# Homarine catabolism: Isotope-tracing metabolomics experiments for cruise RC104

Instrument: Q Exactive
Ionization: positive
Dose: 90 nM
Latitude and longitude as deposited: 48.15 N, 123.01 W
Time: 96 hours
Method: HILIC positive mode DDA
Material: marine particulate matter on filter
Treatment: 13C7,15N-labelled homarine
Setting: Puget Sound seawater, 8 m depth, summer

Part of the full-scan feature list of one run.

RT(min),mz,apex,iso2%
1.61,265.1794,4.2e4,-
1.61,386.2894,4.1e4,-
1.61,276.1438,3.9e4,-
1.61,305.1743,3.9e4,-
1.61,348.2011,3.5e4,-
1.61,482.2590,3.0e4,-
1.61,426.2843,2.5e4,-
1.61,312.1647,1.8e4,-
1.61,249.1692,1.7e4,-
1.61,640.3535,1.6e4,-
1.61,331.2665,1.2e4,-
1.61,343.2257,1.2e4,-
1.63,217.1068,6.6e4,-
1.63,237.1481,4.1e4,-
1.63,249.1481,3.8e4,-
1.63,510.2904,3.8e4,-
1.63,234.1332,3.6e4,-
1.63,313.1793,3.6e4,-
1.63,480.2434,3.6e4,-
1.63,356.2425,3.5e4,-
1.63,294.1906,3.5e4,-
1.63,396.2222,2.7e4,-
1.63,452.2121,2.2e4,-
1.63,450.2328,2.1e4,-
1.63,344.2537,2.0e4,-
1.63,416.2484,1.9e4,-
1.63,246.1566,1.8e4,-
1.63,612.3220,1.7e4,-
1.63,496.2748,1.7e4,-
1.63,406.2064,1.6e4,-
1.63,464.2496,1.6e4,-
1.63,296.1852,1.6e4,-
1.63,371.1823,1.6e4,-
1.63,468.2434,1.6e4,-
1.63,334.2086,1.5e4,-
1.63,452.2634,1.5e4,-
1.63,255.1739,1.4e4,-
1.63,440.2273,1.4e4,-
1.63,482.2226,1.3e4,-
1.63,155.0853,1.3e4,-
1.66,261.1481,5.6e4,-
1.66,370.2067,5.1e4,-
1.66,312.2164,3.3e4,-
1.66,303.1434,2.6e4,-
1.66,317.1590,2.4e4,-
1.66,173.0807,2.3e4,-
1.66,438.2844,2.2e4,-
1.66,107.0705,2.2e4,-
1.66,434.2377,2.1e4,-
1.66,340.1961,2.1e4,-
1.66,113.0599,2.1e4,-
1.66,201.1272,2.0e4,-
1.66,227.1427,1.9e4,-
1.66,510.2542,1.8e4,-
1.66,281.1895,1.8e4,-
1.66,323.1695,1.6e4,-
1.66,382.2581,1.6e4,-
1.66,380.2062,1.5e4,-
1.66,149.0595,1.5e4,-
1.66,396.2012,1.4e4,-
1.66,321.2054,1.4e4,-
1.66,336.2011,1.3e4,-
1.66,305.1589,1.2e4,-
1.66,508.2749,1.1e4,-
1.68,251.1849,4.9e4,-
1.68,422.2377,4.4e4,-
1.68,223.1325,3.7e4,-
1.68,297.1844,3.2e4,-
1.68,267.1586,2.6e4,-
1.68,326.1956,2.3e4,-
1.68,308.1699,2.0e4,-
1.68,414.2480,1.9e4,-
1.68,288.1517,1.8e4,-
1.68,420.2222,1.6e4,-
1.68,319.1899,1.6e4,-
1.68,275.1637,1.6e4,-
1.68,310.2300,1.4e4,-
1.68,454.2791,1.4e4,-
1.68,205.1069,1.4e4,-
1.71,259.1689,5.3e4,-
1.71,428.2120,5.1e4,-
1.71,290.1593,3.6e4,-
1.71,219.1377,3.6e4,-
1.71,189.1272,3.1e4,-
1.71,460.2756,3.0e4,-
1.71,242.1747,2.8e4,-
1.71,259.1172,2.7e4,-
1.71,241.1066,2.6e4,-
1.71,362.2896,2.4e4,-
1.71,254.1593,2.4e4,-
1.71,329.1742,2.3e4,-
1.71,538.2852,1.9e4,-
1.71,217.1584,1.8e4,-
1.71,141.0697,1.8e4,-
1.71,277.1794,1.4e4,-
1.71,330.2382,1.2e4,-
1.73,366.1753,3.8e4,-
1.73,220.1460,3.6e4,-
1.73,145.1010,3.1e4,-
1.73,247.1325,2.8e4,-
